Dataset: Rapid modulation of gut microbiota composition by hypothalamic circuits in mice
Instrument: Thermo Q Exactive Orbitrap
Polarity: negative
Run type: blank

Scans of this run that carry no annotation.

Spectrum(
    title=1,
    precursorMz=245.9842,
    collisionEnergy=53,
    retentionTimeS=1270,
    m_z=[61.9883],
    y=[9999]
)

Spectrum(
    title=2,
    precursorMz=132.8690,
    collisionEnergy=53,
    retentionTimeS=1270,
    m_z=[132.8692, 68.9957, 122.5851, 110.2500, 52.2079, 58.5459, 102.2519, 53.6019, 65.0955],
    y=[9999, 3479, 591, 580, 579, 568, 539, 528, 524]
)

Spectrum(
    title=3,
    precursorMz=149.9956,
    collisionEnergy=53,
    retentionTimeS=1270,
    m_z=[149.9956, 91.9909, 85.0951, 97.9807, 80.9313],
    y=[9999, 5429, 5068, 4897, 4126]
)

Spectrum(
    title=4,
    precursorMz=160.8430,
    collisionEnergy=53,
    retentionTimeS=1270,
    m_z=[160.8434, 91.9908, 62.9101, 63.9384, 56.0631],
    y=[9999, 2314, 1208, 1207, 1148]
)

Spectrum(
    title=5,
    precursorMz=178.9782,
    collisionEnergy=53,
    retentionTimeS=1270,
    m_z=[84.9914, 91.9884, 83.0499, 111.3153, 72.5915, 101.4236, 68.5832, 120.1701, 120.4028, 86.6291, 51.1956],
    y=[9999, 1394, 1011, 943, 914, 870, 869, 839, 810, 803, 743]
)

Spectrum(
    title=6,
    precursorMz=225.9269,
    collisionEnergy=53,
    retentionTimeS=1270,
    m_z=[61.9884, 91.9904, 68.8943, 53.9761],
    y=[9999, 852, 688, 676]
)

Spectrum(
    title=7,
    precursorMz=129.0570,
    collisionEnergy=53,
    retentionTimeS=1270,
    m_z=[84.9437, 94.5668, 91.9879, 85.5906, 56.6348, 90.3856, 68.3679, 56.7938, 53.7055],
    y=[9999, 1099, 1090, 831, 820, 812, 790, 732, 724]
)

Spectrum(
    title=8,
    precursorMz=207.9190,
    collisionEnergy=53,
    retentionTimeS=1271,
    m_z=[61.9884, 91.9906, 203.0458, 201.1840],
    y=[9999, 2325, 1440, 1389]
)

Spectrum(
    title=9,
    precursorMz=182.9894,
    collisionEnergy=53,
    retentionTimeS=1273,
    m_z=[68.9959, 112.9870],
    y=[9999, 2566]
)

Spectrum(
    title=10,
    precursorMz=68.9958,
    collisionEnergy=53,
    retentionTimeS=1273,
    m_z=[63.2041, 62.7784, 50.2730, 54.9758, 58.8857],
    y=[9999, 7624, 6926, 6459, 6405]
)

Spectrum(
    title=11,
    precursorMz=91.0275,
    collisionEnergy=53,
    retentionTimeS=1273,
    m_z=[73.3732, 84.0467, 74.5627, 60.0786, 66.1499],
    y=[9999, 8075, 7953, 7939, 7382]
)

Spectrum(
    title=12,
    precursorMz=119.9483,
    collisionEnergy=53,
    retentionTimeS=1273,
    m_z=[61.9883, 91.9906, 113.7212, 116.1917, 89.1863, 65.4001, 62.1632, 50.1286, 60.5481],
    y=[9999, 773, 581, 552, 528, 470, 427, 422, 418]
)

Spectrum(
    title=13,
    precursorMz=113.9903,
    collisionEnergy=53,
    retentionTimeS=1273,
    m_z=[68.9958, 69.9992, 79.9176, 96.9511, 51.9848, 64.9061],
    y=[9999, 7719, 2949, 2771, 2605, 2434]
)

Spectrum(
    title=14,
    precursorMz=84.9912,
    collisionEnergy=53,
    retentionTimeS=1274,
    m_z=[84.9913, 73.1129, 62.4049],
    y=[9999, 2727, 2152]
)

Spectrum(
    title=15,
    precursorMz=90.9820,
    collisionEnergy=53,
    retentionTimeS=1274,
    m_z=[82.0462, 78.0947],
    y=[9999, 8505]
)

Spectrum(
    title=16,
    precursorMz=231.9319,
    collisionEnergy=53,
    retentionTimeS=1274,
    m_z=[61.9883, 91.9902, 99.9269, 164.1471],
    y=[9999, 3237, 2671, 1433]
)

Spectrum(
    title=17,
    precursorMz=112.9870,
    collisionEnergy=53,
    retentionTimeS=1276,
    m_z=[68.9958, 112.9871],
    y=[9999, 304]
)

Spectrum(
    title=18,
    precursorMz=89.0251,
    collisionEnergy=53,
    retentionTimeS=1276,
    m_z=[89.0251, 74.0138, 69.5391, 85.5847, 63.2509, 69.3049, 53.8825],
    y=[9999, 334, 316, 282, 280, 269, 256]
)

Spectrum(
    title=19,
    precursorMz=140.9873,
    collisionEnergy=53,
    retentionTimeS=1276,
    m_z=[103.7287, 71.6609, 110.4076, 105.6880, 57.0574, 122.8999, 87.8702, 64.3194, 51.1152],
    y=[9999, 9574, 8920, 8686, 8568, 8564, 8559, 8305, 8139]
)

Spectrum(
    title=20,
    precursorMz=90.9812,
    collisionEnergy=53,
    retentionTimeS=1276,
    m_z=[83.6802, 58.3339, 87.2876, 76.2949, 51.9905],
    y=[9999, 9340, 9242, 8564, 8432]
)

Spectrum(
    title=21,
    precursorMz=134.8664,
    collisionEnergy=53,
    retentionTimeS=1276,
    m_z=[134.8669, 121.8560, 120.0353, 108.8554, 89.0250, 54.9856],
    y=[9999, 471, 459, 427, 425, 357]
)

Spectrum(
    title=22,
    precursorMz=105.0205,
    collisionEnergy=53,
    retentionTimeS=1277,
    m_z=[59.0137, 76.7343, 91.9923, 86.7127, 93.7799, 91.3379, 58.0557],
    y=[9999, 913, 888, 886, 810, 765, 716]
)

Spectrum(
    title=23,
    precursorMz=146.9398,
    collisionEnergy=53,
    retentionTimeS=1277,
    m_z=[61.9884],
    y=[9999]
)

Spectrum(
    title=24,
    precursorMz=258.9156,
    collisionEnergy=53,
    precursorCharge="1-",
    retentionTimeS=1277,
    m_z=[87.9259, 128.0465, 91.9934, 68.9959, 233.8472, 128.8886, 246.2538, 151.9907, 115.8465, 121.9514],
    y=[9999, 4440, 4021, 3955, 3740, 3515, 3508, 3484, 3474, 3286]
)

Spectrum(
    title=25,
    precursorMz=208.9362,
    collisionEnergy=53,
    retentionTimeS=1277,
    m_z=[61.9883, 68.9959, 91.9891, 91.9940, 208.9347, 86.1222, 140.0156, 101.9054],
    y=[9999, 4304, 2405, 1710, 1575, 1439, 1401, 1360]
)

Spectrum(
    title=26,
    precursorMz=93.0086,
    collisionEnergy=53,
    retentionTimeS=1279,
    m_z=[93.0105, 82.7176, 65.0143, 70.7769, 57.7315, 56.6023, 59.4956],
    y=[9999, 6518, 6020, 5878, 5781, 5449, 5366]
)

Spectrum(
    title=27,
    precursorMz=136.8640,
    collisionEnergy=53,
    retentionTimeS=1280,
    m_z=[136.8641, 93.0356, 132.4671, 60.9345, 52.7045],
    y=[9999, 2815, 1368, 1047, 1027]
)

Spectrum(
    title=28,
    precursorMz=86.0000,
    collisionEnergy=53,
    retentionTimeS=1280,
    m_z=[86.0003, 65.3629, 66.1883],
    y=[9999, 2430, 2362]
)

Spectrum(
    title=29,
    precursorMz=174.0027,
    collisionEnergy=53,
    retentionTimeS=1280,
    m_z=[61.9883, 91.9906, 57.2960, 147.5909, 58.3730, 61.7506],
    y=[9999, 2037, 1446, 1384, 1058, 969]
)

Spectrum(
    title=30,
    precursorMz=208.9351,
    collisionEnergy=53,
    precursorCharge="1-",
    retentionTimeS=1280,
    m_z=[61.9883, 68.9958, 63.3261, 119.0090, 111.7211, 104.7301, 119.5809, 59.3422, 51.2800],
    y=[9999, 3415, 1341, 1333, 1290, 1251, 1199, 1148, 1124]
)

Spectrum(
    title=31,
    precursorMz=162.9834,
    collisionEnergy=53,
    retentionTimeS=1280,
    m_z=[61.9884, 118.9938, 74.1520, 77.1517, 51.2420, 64.2949],
    y=[9999, 4982, 2708, 2708, 2357, 2351]
)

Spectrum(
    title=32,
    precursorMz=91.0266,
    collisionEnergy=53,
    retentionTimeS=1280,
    m_z=[63.9101, 89.0381, 61.9515, 79.9381, 66.0154, 89.0578, 85.9229, 56.0555, 81.8710, 74.0513, 51.0052, 71.9543, 66.0029, 60.9164, 62.8851],
    y=[9999, 9398, 9325, 9145, 8778, 8695, 8686, 8632, 8500, 8368, 8324, 8153, 7944, 7641, 7372]
)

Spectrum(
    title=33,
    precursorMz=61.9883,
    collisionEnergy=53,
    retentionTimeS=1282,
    m_z=[61.9884],
    y=[9999]
)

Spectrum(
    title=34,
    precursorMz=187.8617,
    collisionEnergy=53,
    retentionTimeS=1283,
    m_z=[61.9884, 141.8693, 159.8799, 187.8616],
    y=[9999, 5698, 3335, 457]
)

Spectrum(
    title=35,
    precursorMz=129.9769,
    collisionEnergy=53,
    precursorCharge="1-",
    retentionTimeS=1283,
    m_z=[61.9884],
    y=[9999]
)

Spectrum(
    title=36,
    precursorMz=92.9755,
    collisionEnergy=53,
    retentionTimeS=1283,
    m_z=[92.9755, 86.0365, 65.0146, 69.9865],
    y=[9999, 7675, 6872, 6209]
)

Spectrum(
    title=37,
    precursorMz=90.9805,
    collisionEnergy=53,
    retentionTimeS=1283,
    m_z=[62.3002, 62.2550, 69.2399, 62.6163],
    y=[9999, 9960, 9677, 9193]
)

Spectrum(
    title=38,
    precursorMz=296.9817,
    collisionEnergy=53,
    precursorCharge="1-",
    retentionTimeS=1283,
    m_z=[68.9958, 112.9872, 91.9899, 195.0714, 83.9686, 74.9123],
    y=[9999, 2318, 1791, 1271, 1125, 933]
)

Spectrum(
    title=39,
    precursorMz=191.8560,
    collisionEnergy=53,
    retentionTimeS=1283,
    m_z=[61.9883, 145.8633, 163.8744, 62.0747, 60.0409],
    y=[9999, 1653, 972, 449, 418]
)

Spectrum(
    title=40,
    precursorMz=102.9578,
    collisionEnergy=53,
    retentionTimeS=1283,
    m_z=[59.0136, 63.7269, 62.0350, 56.6305, 75.1025, 51.3313],
    y=[9999, 7465, 7216, 6855, 6557, 6171]
)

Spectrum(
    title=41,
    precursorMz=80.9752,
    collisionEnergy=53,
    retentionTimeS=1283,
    m_z=[59.8007, 51.2730, 56.5565],
    y=[9999, 8515, 8256]
)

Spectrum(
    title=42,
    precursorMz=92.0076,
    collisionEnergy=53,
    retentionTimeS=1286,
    m_z=[83.0287],
    y=[9999]
)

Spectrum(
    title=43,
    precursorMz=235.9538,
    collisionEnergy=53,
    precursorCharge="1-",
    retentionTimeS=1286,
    m_z=[61.9883],
    y=[9999]
)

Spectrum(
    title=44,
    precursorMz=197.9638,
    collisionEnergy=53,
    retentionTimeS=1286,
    m_z=[61.9883, 68.9959, 112.9869, 103.9779, 132.0118, 59.8920],
    y=[9999, 2749, 536, 446, 359, 309]
)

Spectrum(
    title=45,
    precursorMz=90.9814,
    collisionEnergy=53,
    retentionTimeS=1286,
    m_z=[86.6898, 66.7300, 60.2396],
    y=[9999, 8246, 8202]
)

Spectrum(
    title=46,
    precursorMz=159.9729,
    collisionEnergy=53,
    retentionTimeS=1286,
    m_z=[61.9883, 141.8700, 91.9910],
    y=[9999, 936, 838]
)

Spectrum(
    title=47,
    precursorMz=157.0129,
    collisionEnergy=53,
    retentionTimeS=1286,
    m_z=[89.0250, 91.9903, 67.7108, 67.3016, 123.3041],
    y=[9999, 5195, 3459, 3449, 3405]
)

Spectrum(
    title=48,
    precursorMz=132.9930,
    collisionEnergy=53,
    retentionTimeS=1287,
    m_z=[68.9959, 79.2253, 106.0545, 110.2865, 56.4346, 62.2290, 94.7925, 58.2204],
    y=[9999, 2099, 1905, 1896, 1708, 1678, 1673, 1658]
)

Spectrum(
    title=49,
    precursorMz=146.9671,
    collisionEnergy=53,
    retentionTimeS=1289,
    m_z=[61.9884],
    y=[9999]
)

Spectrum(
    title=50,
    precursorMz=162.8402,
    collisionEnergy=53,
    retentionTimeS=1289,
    m_z=[162.8403, 61.9884, 118.9943, 114.8520, 131.0915],
    y=[9999, 7826, 2206, 1617, 1400]
)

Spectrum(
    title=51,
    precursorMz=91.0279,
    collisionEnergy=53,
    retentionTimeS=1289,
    m_z=[59.7697, 81.1590, 57.3258, 64.2817, 57.9466, 52.9165],
    y=[9999, 9340, 9062, 8910, 8642, 8178]
)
